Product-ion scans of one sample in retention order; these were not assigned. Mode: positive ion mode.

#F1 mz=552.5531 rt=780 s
Mz:264.2780 | rel:194
Mz:266.2926 | rel:165
Mz:278.2933 | rel:999
Mz:279.2969 | rel:218
Mz:282.2871 | rel:41
Mz:296.3041 | rel:211
Mz:534.5411 | rel:43

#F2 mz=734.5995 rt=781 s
Mz:184.0813 | rel:999
Mz:185.0852 | rel:104
Mz:186.0887 | rel:46
Mz:734.5984 | rel:165

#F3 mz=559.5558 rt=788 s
Mz:101.0797 | rel:10
Mz:119.8996 | rel:13
Mz:133.0698 | rel:11
Mz:147.0900 | rel:11
Mz:227.1098 | rel:10
Mz:248.2598 | rel:9
Mz:262.2720 | rel:14
Mz:280.2821 | rel:9
Mz:338.8918 | rel:10
Mz:346.7015 | rel:8
Mz:355.0645 | rel:9
Mz:379.4067 | rel:9
Mz:388.7445 | rel:13
Mz:402.0887 | rel:10
Mz:425.2078 | rel:13
Mz:434.4682 | rel:11
Mz:448.2405 | rel:9
Mz:461.3906 | rel:12
Mz:472.9350 | rel:9
Mz:474.4709 | rel:13
Mz:510.5553 | rel:9
Mz:530.8392 | rel:11
Mz:546.7948 | rel:8
Mz:551.8265 | rel:9
Mz:551.9338 | rel:10
Mz:557.5255 | rel:13
Mz:558.0545 | rel:13
Mz:559.5560 | rel:999

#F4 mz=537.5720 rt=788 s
Mz:264.2853 | rel:73
Mz:281.3145 | rel:223
Mz:282.2986 | rel:999
Mz:283.3023 | rel:197
Mz:299.3263 | rel:226
Mz:300.3299 | rel:80
Mz:535.3583 | rel:54
Mz:537.5662 | rel:51

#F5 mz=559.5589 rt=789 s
Mz:127.0743 | rel:5
Mz:415.9035 | rel:6
Mz:557.1797 | rel:6
Mz:557.3903 | rel:6
Mz:557.9078 | rel:6
Mz:559.5593 | rel:999

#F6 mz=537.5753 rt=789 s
Mz:264.2869 | rel:50
Mz:281.3170 | rel:194
Mz:282.3008 | rel:999
Mz:283.3042 | rel:210
Mz:299.3278 | rel:246
Mz:300.3325 | rel:45

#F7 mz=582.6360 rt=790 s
Mz:241.1991 | rel:44
Mz:254.2721 | rel:47
Mz:254.3111 | rel:45
Mz:281.3173 | rel:317
Mz:282.3005 | rel:999
Mz:283.3014 | rel:209
Mz:299.3267 | rel:426
Mz:300.3311 | rel:120
Mz:537.5725 | rel:147
Mz:538.5764 | rel:108

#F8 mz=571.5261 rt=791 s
Mz:165.1311 | rel:130
Mz:195.1739 | rel:87
Mz:210.0343 | rel:96
Mz:273.2261 | rel:112
Mz:278.2897 | rel:103
Mz:301.3197 | rel:91
Mz:312.3255 | rel:89
Mz:314.2254 | rel:96
Mz:321.1839 | rel:107
Mz:408.1770 | rel:141
Mz:432.3228 | rel:110
Mz:471.2826 | rel:75
Mz:509.4298 | rel:116
Mz:513.4757 | rel:100
Mz:516.6118 | rel:71
Mz:518.2841 | rel:80
Mz:538.4930 | rel:105
Mz:538.5807 | rel:78
Mz:539.5176 | rel:91
Mz:546.7537 | rel:91
Mz:554.0754 | rel:144
Mz:567.5619 | rel:82
Mz:567.8461 | rel:116
Mz:568.3198 | rel:100
Mz:568.5521 | rel:100
Mz:569.3913 | rel:98
Mz:569.5120 | rel:107
Mz:571.5248 | rel:999

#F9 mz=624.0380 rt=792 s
Mz:393.9724 | rel:40
Mz:477.9919 | rel:59
Mz:540.0099 | rel:153
Mz:558.0182 | rel:58
Mz:622.0337 | rel:999

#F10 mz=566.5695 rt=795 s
Mz:236.2464 | rel:91
Mz:252.2768 | rel:131
Mz:264.2781 | rel:999
Mz:265.2812 | rel:224
Mz:282.2893 | rel:163
Mz:548.5563 | rel:70

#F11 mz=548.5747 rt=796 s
Mz:175.9778 | rel:45
Mz:236.2546 | rel:110
Mz:252.2836 | rel:145
Mz:264.2849 | rel:999
Mz:265.2875 | rel:406
Mz:265.3316 | rel:63
Mz:282.2953 | rel:281
Mz:283.3011 | rel:81
Mz:284.3127 | rel:45
Mz:312.3407 | rel:41
Mz:546.4287 | rel:41

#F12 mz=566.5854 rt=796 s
Mz:236.2522 | rel:155
Mz:252.2848 | rel:157
Mz:264.2859 | rel:999
Mz:265.2880 | rel:226
Mz:282.2972 | rel:203
Mz:283.3007 | rel:46

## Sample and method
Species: Homo sapiens
Acquired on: maXis
Method: organic extract, maXis
Material: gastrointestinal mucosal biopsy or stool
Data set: Human dataset
